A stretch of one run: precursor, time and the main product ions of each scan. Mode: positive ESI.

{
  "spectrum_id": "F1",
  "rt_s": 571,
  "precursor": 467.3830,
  "peaks": [[83.8798, 66], [172.1241, 84], [223.8682, 60], [226.9456, 67], [261.9070, 81], [265.9601, 90], [270.9763, 48], [293.9461, 55], [321.8507, 57], [328.0893, 97], [329.0741, 95], [329.2547, 100], [330.2014, 50], [332.1716, 59], [340.1147, 52], [381.1522, 78], [399.1664, 47], [399.2618, 71], [401.9505, 43], [403.0245, 78], [460.3643, 60], [462.0097, 81], [465.1462, 64], [465.4639, 86]]
}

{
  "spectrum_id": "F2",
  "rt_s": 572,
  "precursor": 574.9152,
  "peaks": [[123.9419, 29], [238.9607, 25], [270.8650, 27], [300.9857, 38], [304.2191, 26], [304.9693, 28], [362.9315, 26], [401.9322, 31], [404.9125, 27], [408.1707, 25], [418.3656, 24], [419.2290, 37], [430.9100, 23], [507.4108, 27], [509.2594, 24], [512.0071, 33], [527.2402, 25], [530.2696, 26], [538.7861, 35], [540.3440, 25], [542.8496, 34], [571.3199, 31], [571.3830, 83], [571.8997, 100], [572.3304, 33], [572.4023, 54], [572.9015, 57], [573.3941, 67]]
}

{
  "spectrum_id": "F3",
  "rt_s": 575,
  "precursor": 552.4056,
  "peaks": [[226.9544, 19], [237.9895, 15], [270.9598, 17], [270.9861, 14], [289.8557, 16], [294.9431, 14], [298.3398, 15], [303.1300, 14], [307.1591, 18], [311.9243, 14], [347.1199, 14], [352.8945, 20], [379.9330, 15], [406.3431, 13], [416.9663, 13], [426.2050, 13], [432.0921, 19], [439.9001, 15], [485.1079, 18], [519.0920, 15], [529.4951, 25], [539.5067, 13], [548.6094, 13], [549.3369, 13], [549.4488, 18], [549.8967, 15], [550.6222, 100]]
}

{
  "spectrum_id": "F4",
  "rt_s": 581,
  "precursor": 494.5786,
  "peaks": [[114.0663, 50], [134.0524, 28], [134.9063, 24], [135.0010, 62], [135.1606, 24], [151.0306, 49], [184.0305, 8], [212.2350, 36], [212.8704, 64], [215.1763, 43], [225.2012, 55], [226.9492, 100], [242.2854, 43], [280.9868, 57], [359.2221, 57], [360.6909, 19], [362.9309, 38], [426.4641, 42], [441.7932, 38], [452.2405, 42], [473.5751, 62], [484.8452, 46], [491.3038, 66], [492.2040, 51], [492.6766, 59], [492.8003, 59], [492.9328, 64]]
}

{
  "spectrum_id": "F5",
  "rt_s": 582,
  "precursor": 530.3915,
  "peaks": [[135.0080, 51], [158.9656, 55], [226.9566, 100], [234.0669, 44], [249.2079, 47], [270.9731, 37], [282.0218, 43], [302.2818, 39], [305.1674, 46], [334.1440, 43], [340.8491, 43], [362.9304, 74], [363.9334, 60], [385.3091, 40], [390.9233, 46], [420.8074, 36], [420.8890, 35], [438.9200, 26], [525.6968, 28], [527.2813, 32], [527.4188, 75], [527.4481, 59], [528.1499, 47], [528.2780, 48], [528.3511, 54], [528.3906, 54], [528.4609, 68]]
}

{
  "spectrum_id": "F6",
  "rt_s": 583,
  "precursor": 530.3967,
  "peaks": [[174.0852, 39], [226.9464, 100], [257.9860, 27], [333.8311, 25], [362.9197, 25], [366.0814, 32], [371.2322, 27], [395.9996, 22], [431.9308, 26], [457.2650, 23], [460.9262, 26], [463.8849, 28], [469.4307, 39], [482.9449, 27], [484.8668, 29], [486.8100, 50], [489.9237, 27], [498.9199, 31], [512.5203, 27], [519.8948, 30], [527.2891, 30], [527.4501, 43], [527.8798, 26], [528.3097, 31], [528.4039, 33], [528.4653, 36]]
}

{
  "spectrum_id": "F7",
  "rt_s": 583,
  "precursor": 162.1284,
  "peaks": [[91.0587, 16], [107.0757, 14], [113.9557, 16], [121.0872, 18], [132.0801, 11], [133.0817, 12], [133.1690, 11], [144.1765, 15], [146.0835, 36], [147.1067, 15], [148.1051, 16], [160.1143, 8], [160.1370, 15], [162.1272, 100]]
}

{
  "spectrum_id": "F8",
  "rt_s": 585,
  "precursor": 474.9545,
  "peaks": [[135.0043, 42], [138.8900, 14], [156.9471, 13], [171.0629, 20], [200.9430, 10], [226.9514, 16], [241.1404, 16], [267.1762, 20], [269.9964, 24], [270.9724, 100], [271.9630, 16], [272.9780, 13], [291.8749, 17], [323.8778, 13], [335.2140, 34], [336.8264, 21], [339.9638, 16], [359.8783, 22], [361.1819, 3], [403.7395, 7], [472.3670, 22], [473.2714, 8], [473.3516, 46]]
}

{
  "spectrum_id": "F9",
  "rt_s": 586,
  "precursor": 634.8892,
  "peaks": [[125.8791, 20], [158.9653, 18], [226.9532, 83], [228.9646, 18], [262.1002, 18], [265.9659, 24], [290.2861, 19], [295.9351, 18], [336.8997, 17], [360.2033, 21], [362.9250, 100], [364.2142, 24], [430.9091, 87], [431.9184, 19], [431.9539, 18], [448.9790, 21], [498.8921, 18], [600.9207, 20], [603.9199, 23], [615.6650, 19], [618.6313, 18], [631.1142, 36], [631.4177, 28], [632.1046, 54], [632.3133, 38], [632.8188, 24], [633.1176, 23], [633.3170, 20]]
}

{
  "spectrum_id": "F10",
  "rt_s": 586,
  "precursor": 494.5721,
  "peaks": [[90.9809, 48], [157.0619, 14], [158.9556, 38], [159.1187, 53], [185.8952, 60], [219.9313, 42], [226.9501, 100], [227.9540, 32], [228.1523, 22], [247.9183, 13], [268.2998, 35], [270.3106, 49], [270.8157, 22], [270.8779, 30], [271.9730, 47], [291.0529, 24], [296.3358, 29], [298.3501, 39], [335.9543, 43], [362.9203, 47], [378.8205, 13], [417.7062, 35], [438.8072, 42], [441.8390, 28], [449.3543, 30], [479.2608, 35], [491.2212, 46], [492.2355, 39]]
}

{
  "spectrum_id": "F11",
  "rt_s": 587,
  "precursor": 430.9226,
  "peaks": [[92.8660, 12], [140.8507, 12], [147.0415, 5], [153.0132, 7], [158.9689, 12], [162.1607, 4], [177.1100, 12], [224.9385, 7], [226.9187, 11], [226.9514, 100], [227.0117, 12], [227.2456, 5], [227.9511, 21], [228.8775, 7], [228.9498, 8], [229.1004, 5], [229.9265, 5], [258.1045, 9], [273.0837, 8], [276.2234, 4], [294.9442, 10], [296.9427, 12], [362.9326, 13], [374.9997, 7], [398.2804, 4], [422.1967, 7], [429.3222, 13]]
}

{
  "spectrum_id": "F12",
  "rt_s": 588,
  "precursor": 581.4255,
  "peaks": [[93.0752, 35], [158.9622, 53], [199.1307, 32], [226.9520, 92], [227.9541, 40], [228.9468, 38], [242.0501, 39], [269.1287, 47], [270.9731, 30], [289.0941, 41], [289.1448, 31], [300.3129, 29], [362.9193, 39], [378.3213, 45], [401.9347, 43], [446.8741, 34], [447.9105, 76], [450.9170, 28], [496.8643, 29], [499.2938, 41], [513.9860, 30], [547.8503, 58], [554.0397, 30], [578.6562, 32], [579.1876, 32], [579.2932, 35], [579.3536, 100], [579.4321, 36]]
}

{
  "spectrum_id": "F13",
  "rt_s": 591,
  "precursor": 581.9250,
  "peaks": [[155.0952, 29], [226.9596, 48], [229.0971, 39], [239.1605, 45], [270.9794, 30], [377.0987, 54], [389.8535, 39], [400.8935, 40], [420.9009, 35], [430.9308, 50], [442.8643, 50], [444.9691, 29], [446.8838, 67], [447.9084, 34], [464.3692, 34], [497.1477, 32], [510.2609, 43], [513.9764, 39], [515.8776, 39], [515.9092, 40], [531.3741, 33], [544.8354, 34], [547.3421, 35], [547.8497, 34], [566.4225, 35], [579.1009, 31], [579.3475, 100], [579.4637, 34]]
}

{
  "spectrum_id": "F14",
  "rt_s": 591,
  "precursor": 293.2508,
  "peaks": [[112.1107, 14], [112.1255, 9], [122.0965, 13], [140.1027, 5], [142.1240, 12], [158.9654, 37], [159.9908, 9], [160.1337, 100], [161.1357, 15], [167.0420, 7], [215.1584, 8], [221.0747, 9], [225.0396, 9], [226.9492, 51], [254.1611, 15], [273.2167, 21], [275.2250, 14], [276.1105, 12], [291.1511, 9]]
}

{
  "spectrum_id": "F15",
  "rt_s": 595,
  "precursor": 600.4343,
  "peaks": [[158.9680, 43], [226.9523, 68], [255.2282, 35], [261.1407, 31], [268.9715, 42], [311.2987, 35], [331.1093, 45], [362.9289, 39], [363.9290, 35], [392.9044, 31], [395.9161, 34], [407.9771, 43], [430.9229, 100], [462.8477, 41], [481.3451, 43], [498.9239, 33], [528.8445, 32], [533.4586, 43], [566.7916, 49], [566.8959, 38], [568.8925, 34], [570.3887, 45], [584.1111, 50], [595.9544, 43], [596.9628, 39], [597.2426, 44], [597.4646, 32], [598.4053, 36]]
}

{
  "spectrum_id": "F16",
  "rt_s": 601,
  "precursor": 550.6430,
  "peaks": [[134.9987, 30], [158.9626, 70], [296.9563, 96], [298.3503, 65], [301.1998, 65], [362.9204, 78], [367.9650, 57], [376.0138, 59], [411.9023, 61], [446.9111, 76], [481.2192, 69], [484.9635, 89], [485.3843, 72], [502.9735, 52], [516.2849, 80], [518.3308, 100], [518.8565, 76], [520.8076, 74], [541.9921, 89], [548.3394, 74], [548.5817, 37], [548.8579, 94]]
}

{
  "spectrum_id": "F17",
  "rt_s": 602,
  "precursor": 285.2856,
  "peaks": [[94.0684, 69], [95.0825, 48], [103.0776, 98], [104.0822, 81], [153.1238, 98], [155.1449, 81], [163.1504, 42], [167.1469, 100], [185.0469, 81], [201.1745, 81], [208.9628, 94], [209.1872, 92], [215.1965, 75], [223.2075, 42], [228.0681, 75], [229.2085, 71], [230.8687, 60], [243.2403, 73], [244.1972, 73], [265.2444, 58], [265.2736, 79], [283.1524, 65], [283.2194, 69], [283.2797, 85], [283.3031, 71]]
}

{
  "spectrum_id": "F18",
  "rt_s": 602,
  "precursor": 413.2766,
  "peaks": [[81.9734, 57], [93.0578, 53], [107.0469, 54], [148.0615, 36], [173.1726, 16], [179.1817, 72], [182.8902, 42], [204.0867, 84], [243.2279, 49], [253.8410, 50], [275.9752, 39], [285.2055, 79], [301.1371, 54], [302.2713, 17], [327.0410, 36], [343.9200, 61], [345.1316, 47], [371.1628, 100], [379.3862, 49], [381.0820, 79], [393.3388, 49], [396.3997, 53], [397.0101, 54], [411.0946, 39], [411.2480, 32], [411.3345, 66], [411.4659, 36], [411.4982, 39]]
}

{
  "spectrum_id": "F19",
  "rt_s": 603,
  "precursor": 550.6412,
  "peaks": [[145.9909, 49], [226.9543, 35], [264.1562, 30], [265.9609, 34], [295.3154, 35], [296.3376, 40], [298.3480, 100], [299.2580, 38], [299.3544, 47], [301.2615, 35], [323.6950, 28], [331.1780, 43], [333.1875, 29], [339.2192, 33], [377.1061, 32], [377.2917, 31], [382.2947, 31], [430.9507, 34], [480.2672, 32], [481.2534, 35], [482.2032, 40], [482.2581, 46], [509.9864, 29], [543.5352, 41], [547.4954, 38], [547.8214, 56], [548.3525, 41], [548.6602, 39]]
}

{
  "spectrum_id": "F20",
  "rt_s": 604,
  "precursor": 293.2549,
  "peaks": [[109.0928, 18], [136.0457, 7], [140.1098, 15], [158.1160, 17], [158.9614, 30], [160.1320, 100], [161.1306, 15], [226.9513, 14], [235.2189, 15], [238.2840, 10], [273.2097, 43]]
}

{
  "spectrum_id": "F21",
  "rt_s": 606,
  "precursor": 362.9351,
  "peaks": [[139.1129, 11], [158.9647, 7], [160.9615, 8], [226.9493, 100], [226.9875, 8], [227.2154, 6], [227.9525, 10], [229.0760, 11], [254.1518, 6], [267.1211, 5], [294.9465, 7], [360.1390, 8], [361.1488, 11], [362.9392, 8]]
}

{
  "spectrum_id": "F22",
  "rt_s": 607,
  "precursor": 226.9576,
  "peaks": [[121.0587, 22], [141.0041, 24], [143.8995, 19], [143.9544, 19], [144.0188, 9], [158.9646, 100], [159.0233, 3], [159.1061, 34], [167.1399, 20], [175.9834, 20], [182.8956, 15], [183.0894, 14], [185.1118, 21], [211.1317, 15], [212.1421, 18], [225.1174, 16]]
}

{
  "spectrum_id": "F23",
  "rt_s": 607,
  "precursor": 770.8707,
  "peaks": [[226.9523, 100], [227.9592, 10], [268.9684, 12], [292.9164, 11], [294.9359, 12], [314.1566, 10], [319.9503, 12], [362.9244, 28], [426.2583, 10], [430.9139, 32], [447.8537, 11], [483.7281, 10], [498.9037, 24], [514.8882, 11], [566.8955, 11], [632.5984, 9], [634.8770, 36], [635.8843, 12], [670.5052, 11], [702.8596, 24], [703.8737, 19], [705.8990, 12], [712.3113, 12], [736.2134, 10], [736.4186, 12], [738.5579, 12], [746.3782, 13], [757.1987, 11]]
}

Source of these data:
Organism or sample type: Homo sapiens
MS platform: maXis
This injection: extract: ethanol-water (1:1); method: electrospray ionization (positive), C18 reverse phase, maXis Impact; clinical group: healthy; material: skin swab
Title: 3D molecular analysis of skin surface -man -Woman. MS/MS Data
